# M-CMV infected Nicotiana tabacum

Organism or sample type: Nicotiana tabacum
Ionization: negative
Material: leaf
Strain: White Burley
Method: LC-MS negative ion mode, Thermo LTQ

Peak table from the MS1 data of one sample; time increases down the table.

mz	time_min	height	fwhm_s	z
502.1	0.68	4.9e3	1	-
588.1	0.68	4.9e3	3	1
503.8	0.68	4.8e3	4	-
344.1	0.68	4.5e3	3	-
816.9	0.68	4.3e3	4	-
475.1	0.68	4.0e3	7	-
488.1	0.68	3.9e3	4	-
542.2	0.68	3.7e3	3	-
376.1	0.68	3.7e3	5	-
501.2	0.68	3.7e3	2	-
492.0	0.68	3.6e3	5	-
535.9	0.68	3.5e3	4	-
553.0	0.68	3.5e3	7	-
538.1	0.68	3.1e3	2	-
377.2	0.68	3.0e3	4	-
526.0	0.68	2.8e3	6	-
697.2	0.68	2.8e3	3	-
659.2	0.68	2.5e3	5	-
528.2	0.69	5.8e3	2	-
503.2	0.69	5.8e3	2	-
544.0	0.69	5.5e3	3	-
148.2	0.69	5.1e3	4	-
508.9	0.69	5.0e3	3	-
313.2	0.69	5.0e3	7	-
597.2	0.69	4.9e3	2	-
433.0	0.69	4.8e3	6	-
511.0	0.69	4.7e3	3	-
378.1	0.69	4.7e3	5	-
552.0	0.69	4.6e3	5	-
505.2	0.69	4.6e3	2	-
493.0	0.69	4.5e3	7	-
545.1	0.69	4.3e3	3	-
379.1	0.69	4.2e3	7	-
94.1	0.69	4.0e3	3	-
307.1	0.69	4.0e3	4	-
343.1	0.69	3.9e3	3	-
272.1	0.69	3.7e3	4	-
474.0	0.69	3.6e3	5	-
358.1	0.69	3.4e3	4	-
725.1	0.69	3.1e3	3	-
